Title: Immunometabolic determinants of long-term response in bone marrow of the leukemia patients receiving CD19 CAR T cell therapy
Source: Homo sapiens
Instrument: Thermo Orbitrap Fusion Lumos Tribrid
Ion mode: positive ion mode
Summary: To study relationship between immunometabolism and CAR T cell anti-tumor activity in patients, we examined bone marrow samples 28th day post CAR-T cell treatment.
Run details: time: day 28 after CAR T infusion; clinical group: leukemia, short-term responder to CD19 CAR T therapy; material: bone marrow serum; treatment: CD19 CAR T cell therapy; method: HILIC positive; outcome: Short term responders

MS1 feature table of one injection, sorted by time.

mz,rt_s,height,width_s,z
97.0760,201,7.6e5,29,-
104.9923,201,3.9e5,3,-
268.9985,201,2.0e5,34,-
336.3110,201,1.7e5,29,-
149.0709,201,6.2e5,98,-
158.9640,201,2.2e5,9,-
363.1802,201,2.1e5,35,-
197.1284,202,1.6e5,39,-
139.1230,202,8.6e5,52,1
744.5533,202,7.6e5,17,1
367.2377,202,2.0e5,28,-
754.5375,203,1.5e5,6,-
178.2905,204,9.5e5,3,-
290.2690,204,1.6e5,38,-
395.2063,205,2.8e5,39,-
191.0703,205,2.0e5,43,-
491.2833,205,2.0e5,20,-
130.0863,205,2.0e5,34,-
520.2543,205,1.6e5,16,-
399.2360,205,1.6e5,14,-
398.3264,205,2.2e5,41,-
90.0549,205,1.7e5,5,-
224.1758,205,1.7e5,9,-
768.5524,206,3.3e5,14,-
207.1240,206,2.2e5,58,-
173.1325,206,1.8e5,52,-
119.0855,206,1.6e5,28,-
114.0913,206,1.1e6,6,-
248.2221,206,7.3e5,9,-
461.2071,206,2.6e5,9,-
212.1645,206,2.2e5,24,-
730.5379,207,1.1e6,15,1
100.0756,207,6.4e5,21,-
286.0978,207,2.1e5,20,-
354.3366,207,1.9e5,42,-
152.0473,207,1.7e5,23,-
478.3281,207,1.6e5,12,-
137.0458,208,4.1e5,14,-
735.5717,208,2.5e5,14,-
424.0886,208,1.9e5,10,-
769.5566,208,1.6e5,13,-
517.3306,208,1.5e5,19,-
446.1810,209,2.3e5,13,-
135.0916,209,1.8e5,23,-
766.5365,209,3.4e5,14,1
350.1576,209,3.3e5,41,-
274.2741,209,3.2e5,45,-
299.1619,209,2.2e5,43,-
178.2878,210,9.7e5,2,-
140.0819,210,1.6e5,13,-
704.5777,210,5.1e5,42,-
764.5217,210,4.1e5,14,-
162.0550,210,2.0e5,16,-
200.9967,210,2.0e5,43,-
482.3605,210,1.8e5,12,-
114.0913,211,1.2e6,9,-
464.2828,211,4.5e5,45,-
264.1429,211,4.3e5,42,-
664.4571,211,2.4e5,44,-
148.0604,211,1.7e5,36,-
354.2273,211,1.7e5,34,-
213.1133,211,1.6e5,32,-
106.0862,212,3.0e5,30,-
330.2639,212,2.0e5,47,-
230.1750,212,1.9e5,9,-
227.1835,212,1.6e5,26,-
162.0761,212,6.9e5,19,-
177.0910,212,2.4e5,41,-
765.5248,212,2.3e5,10,-
172.1332,212,2.0e5,45,-
229.1993,212,1.8e5,44,-
403.1362,213,1.6e5,38,-
283.1038,213,8.1e5,18,1
370.2952,213,3.6e5,46,-
485.2574,213,2.0e5,38,-
407.1370,214,3.9e5,12,-
267.1422,214,2.3e5,43,-
89.0597,214,1.9e5,8,-
704.5223,214,1.7e5,11,-
702.5622,214,3.8e5,45,-
168.9825,214,2.5e5,35,-
381.1709,214,1.7e5,30,-
144.9822,215,1.3e6,133,-
253.0206,215,5.7e5,41,-
262.1439,215,5.5e5,40,-
740.5223,215,4.0e5,13,-
277.1545,215,1.7e5,19,-
178.2900,216,5.9e5,4,-
99.0552,216,3.8e5,40,-
706.5374,216,2.9e5,16,-
152.0648,216,1.7e5,17,-
234.1490,216,1.9e5,35,-
462.2024,216,1.8e5,30,-
465.2861,216,1.8e5,24,-
319.2843,216,1.6e5,41,-
238.0630,217,2.2e5,12,-
124.0869,217,1.8e6,7,-
150.0994,217,1.9e5,45,-
247.0884,217,1.9e5,37,-
741.5256,217,1.8e5,11,-
294.2064,217,1.6e5,32,-
245.1942,217,1.5e5,6,-
271.0143,218,3.2e5,23,-
158.9640,218,2.5e5,6,-
280.1544,219,3.6e5,39,-
147.0804,219,3.2e5,22,-
294.0894,219,1.8e5,12,-
228.0198,219,5.6e5,41,-
210.1602,219,1.5e5,12,-
264.1463,220,4.1e5,27,-
526.2925,220,2.9e5,41,-
169.0971,220,2.0e5,28,-
500.3041,220,1.9e5,21,-
124.0869,220,1.7e6,2,-
250.1439,220,2.0e5,36,-
242.2116,220,1.9e5,54,-
254.0177,220,1.8e5,33,-
379.1745,220,1.7e5,38,-
496.2971,220,1.6e5,19,-
125.0709,221,1.6e6,11,-
220.1333,221,7.7e5,58,-
295.1373,221,2.4e5,39,-
74.0059,221,2.2e5,19,-
191.1431,221,2.0e5,27,-
109.0648,221,2.0e5,39,-
113.0709,221,1.7e5,33,-
97.0760,221,7.8e5,19,-
264.1761,221,3.8e5,41,-
246.2065,221,2.9e5,15,-
165.9829,221,1.8e5,24,-
224.1759,221,1.7e5,25,-
178.2896,222,5.8e5,5,-
211.9931,222,3.0e5,27,-
87.0440,222,2.4e5,18,-
163.0502,222,2.0e5,28,-
676.5467,222,1.9e5,35,-
680.4800,222,1.9e5,25,-
260.0589,223,3.6e5,19,-
338.1576,223,3.1e5,36,-
292.1182,223,2.5e5,38,-
267.0837,223,2.2e5,32,-
177.0659,223,2.2e5,32,-
272.1502,223,2.1e5,36,-
253.1046,224,5.2e5,41,-
136.0618,224,5.1e5,18,-
276.1957,224,2.1e5,36,-
194.1175,224,8.5e5,96,-
184.0639,224,7.3e5,18,-
91.0542,224,4.2e5,41,-
120.0807,224,2.9e5,36,-
397.9629,224,2.2e5,30,-
478.3288,224,2.0e5,20,-
263.1476,224,1.6e5,20,-
86.0600,225,7.3e5,20,-
139.0502,225,5.1e5,15,-
578.2542,225,3.6e5,27,-
81.0699,225,2.0e5,15,-
180.1019,225,1.7e5,36,-
114.0913,226,9.5e5,5,-
675.5430,226,3.8e5,42,-
177.1387,226,3.2e5,57,-
742.5372,226,2.5e5,12,1
338.3418,226,2.2e5,17,-
495.3276,226,2.1e5,41,-
508.3759,226,2.1e5,49,-
311.1856,226,2.0e5,15,-
537.1913,226,2.4e5,37,-
146.0601,226,2.1e5,11,-
606.2853,226,1.9e5,15,-
534.2570,226,1.7e5,28,-
178.2871,227,5.8e5,3,-
221.0922,227,3.3e5,41,-
111.0916,227,3.2e5,35,-
499.3484,227,2.2e5,26,-
511.3585,227,2.4e5,55,-
219.1744,227,1.7e5,32,-
214.9875,227,1.6e5,34,-
264.1728,228,3.1e5,22,-
478.2926,228,3.0e5,41,-
250.0253,228,3.1e5,35,-
258.1166,228,2.6e5,19,-
287.1102,228,1.7e5,36,-
296.1318,228,1.6e5,36,-
261.1599,229,3.3e5,43,-
210.0091,229,2.7e5,31,-
301.0895,229,1.7e5,10,-
107.0855,229,1.6e5,36,-
280.1366,230,5.4e5,37,-
128.0818,230,4.1e5,16,-
283.0787,230,1.8e5,40,-
101.0597,230,1.7e5,31,-
264.1380,230,1.5e5,5,-
115.0694,230,1.2e6,4,-
570.3547,230,2.1e5,27,-
125.0709,231,1.6e6,8,1
74.0600,231,5.8e5,19,-
75.0997,231,2.4e5,37,-
111.0553,232,7.0e5,37,-
115.0631,232,5.5e5,4,-
104.9922,232,4.4e5,3,-
186.9939,232,2.5e5,5,-
135.0440,232,2.1e5,5,-
150.1125,232,1.7e5,20,-
178.2887,233,5.9e5,5,-
480.3082,233,2.9e5,41,-
344.2279,233,2.0e5,53,-
208.9987,233,1.9e5,20,-
360.2382,233,1.6e5,8,-
162.0662,233,4.8e5,45,-
232.9982,233,2.3e5,55,-
481.3483,233,1.8e5,19,-
152.0473,233,1.8e5,27,-
296.1705,233,1.6e5,25,-
101.1073,234,3.1e5,51,-
86.0600,235,7.6e5,8,-
482.3602,235,1.6e5,8,-
499.3852,235,3.2e5,13,-
171.1492,236,5.3e5,97,-
158.1175,236,4.0e5,14,-
716.5222,237,2.4e5,15,-
178.2881,238,9.2e5,2,-
213.9914,239,5.5e5,32,-
114.0779,239,2.5e5,3,-
109.0761,239,2.2e5,17,-
461.2072,241,2.1e5,6,-
519.3255,241,1.9e5,14,-
314.1583,241,1.6e5,9,-
196.1445,241,2.3e5,39,-
709.3239,241,1.5e5,8,-
83.0603,243,1.5e6,7,-
118.1226,243,2.1e5,7,-
86.0600,243,7.2e5,26,-
115.3854,243,3.9e5,13,-
235.9734,246,5.9e5,28,-
152.0222,247,3.0e5,25,-
328.0521,247,2.3e5,7,-
251.1854,247,1.8e5,5,-
116.0661,249,5.5e5,21,-
635.4137,249,3.1e5,25,-
264.1512,249,2.9e5,13,-
709.3238,249,2.0e5,3,-
283.0255,249,6.8e5,32,-
103.1310,250,2.6e5,42,-
114.0553,250,9.1e5,3,-
378.1699,250,2.9e5,7,-
178.2897,251,1.2e6,3,-
229.1306,251,4.8e5,17,-
283.1753,252,2.3e5,10,-
227.1419,252,2.0e5,7,-
349.0325,253,3.6e5,12,-
181.0529,253,5.5e5,10,-
115.3861,253,4.7e5,12,-
208.1695,254,2.0e5,5,-
228.0198,254,1.7e5,4,-
396.0844,255,7.1e5,22,-
291.0452,255,4.8e5,25,-
130.0611,255,2.5e5,17,-
633.3983,257,4.0e5,21,-
99.0423,257,3.6e5,18,-
178.2871,257,8.6e5,9,-
112.7682,257,4.5e5,18,-
610.4015,257,3.0e5,8,-
300.0523,257,2.0e5,13,-
249.1071,258,1.5e6,18,-
86.0713,258,8.8e5,19,-
327.0504,258,1.4e6,19,1
289.0470,258,1.1e6,26,-
115.3862,258,4.9e5,7,-
112.7695,258,4.5e5,22,-
72.0444,258,2.9e5,10,-
609.3983,259,8.4e5,25,-
172.1193,259,3.0e5,22,-
178.2889,260,1.7e6,3,-
709.3229,261,1.6e5,7,-
122.0713,261,4.5e5,16,-
637.4300,262,3.8e5,25,-
158.9640,262,1.9e5,7,-
83.0603,263,1.6e6,17,-
251.1853,263,2.5e5,39,-
399.1622,264,3.0e5,10,-
268.9985,264,2.4e5,7,-
86.0600,264,5.4e5,12,-
760.5830,264,2.9e5,18,1
286.1035,265,6.4e5,9,-
142.0862,265,4.9e5,13,-
154.0723,265,3.7e5,9,-
264.1739,265,2.6e5,9,-
250.1048,265,1.8e6,13,-
154.0611,265,9.2e5,9,-
268.1037,265,2.0e5,9,-
496.3824,265,2.0e5,3,-
125.0709,266,1.5e6,35,-
759.5719,266,2.7e5,21,-
232.9982,266,2.4e5,19,-
784.5837,266,1.6e5,18,-
499.3850,266,2.6e5,14,-
178.2874,267,6.9e5,4,-
506.2743,267,1.6e5,26,-
111.0553,268,9.4e5,6,-
114.0911,268,9.1e5,6,-
367.2378,268,1.6e5,5,-
138.0428,268,7.3e5,11,-
273.0843,268,2.6e5,7,-
306.0053,269,9.9e5,9,1
159.0277,269,8.3e5,8,-
250.1438,269,1.9e5,5,-
379.1744,269,1.8e5,36,-
264.1806,269,1.7e5,4,-
129.0658,269,1.0e6,10,-
97.0760,269,7.8e5,47,-
276.1958,269,1.8e5,31,-
110.0350,269,1.7e5,9,-
130.0863,269,1.5e5,21,-
112.0506,270,1.1e6,21,-
115.0631,270,8.4e5,5,-
253.1046,270,4.6e5,46,-
128.1069,270,4.0e5,38,-
88.0757,270,5.2e5,13,-
123.0998,270,4.3e5,32,-
264.1761,270,3.3e5,37,-
214.9876,270,1.7e5,40,-
403.1362,270,1.6e5,8,-
137.0595,271,4.8e5,10,-
166.0975,271,4.2e5,42,-
100.0757,271,2.6e5,37,-
211.9931,271,2.5e5,21,-
156.1383,271,2.2e5,18,-
776.5782,271,1.6e5,9,-
663.4534,272,4.0e5,43,-
198.1488,272,1.9e5,27,-
301.0896,272,1.8e5,34,-
199.1804,272,1.6e5,16,-
82.0525,272,1.5e5,15,-
125.0709,272,1.8e6,6,-
149.0961,272,1.3e6,42,-
280.1366,272,5.5e5,38,-
249.1598,272,2.5e5,41,-
336.3262,272,2.2e5,42,-
168.9825,272,2.0e5,19,-
160.0604,272,1.7e5,37,-
97.0760,273,7.8e5,3,-
209.1536,273,3.3e5,42,-
328.1098,273,2.9e5,34,-
130.0651,273,1.9e5,24,-
214.1438,273,1.6e5,33,-
349.1353,273,1.6e5,21,-
178.2905,273,6.4e5,5,-
262.1439,273,5.1e5,41,-
248.1282,273,2.7e5,40,-
397.9631,273,1.9e5,10,-
283.0787,273,1.6e5,26,-
162.0662,274,6.4e5,44,-
786.5995,274,2.5e5,9,-
438.3788,274,2.3e5,41,-
491.2834,274,1.8e5,20,-
198.0621,274,9.7e5,15,-
266.1656,274,7.2e5,39,-
267.1423,274,2.2e5,48,-
250.1438,274,1.5e5,6,-
116.1069,275,1.0e6,12,-
178.2880,275,7.7e5,3,-
380.0895,275,4.3e5,18,1
101.1073,275,3.4e5,32,-
121.1012,275,1.5e5,27,-
147.0805,276,3.4e5,32,-
218.1540,276,2.4e5,32,-
180.1019,276,1.8e5,28,-
534.2560,276,1.6e5,6,-
196.1260,276,1.5e5,14,-
460.2036,276,5.6e5,40,-
264.1463,276,2.8e5,14,-
528.3073,276,2.1e5,41,-
352.3057,277,5.0e5,67,-
112.0757,277,4.4e5,48,-
490.2800,277,4.4e5,45,-
496.3052,277,2.4e5,6,-
97.0648,277,2.2e5,15,-
210.0091,277,1.9e5,28,-
207.1240,277,1.9e5,38,-
311.1854,277,1.7e5,16,-
228.1959,277,9.7e5,42,-
148.0968,277,3.5e5,35,-
208.1696,277,3.4e5,43,-
236.0390,277,3.0e5,17,-
250.0253,277,2.7e5,34,-
205.1335,277,2.4e5,21,-
154.0863,277,2.1e5,16,-
354.2275,277,1.9e5,17,-
774.5633,277,1.7e5,13,1
520.2543,277,1.6e5,11,-
258.1086,278,4.2e5,14,-
289.2569,278,2.9e5,32,-
152.0706,278,2.1e5,35,-
149.0709,278,1.6e5,34,-
97.0760,279,9.1e5,6,-
229.0038,279,9.1e5,39,-
356.1679,279,3.8e5,46,-
338.1577,279,2.8e5,42,-
102.0913,279,2.7e5,41,-
606.2848,279,2.1e5,27,-
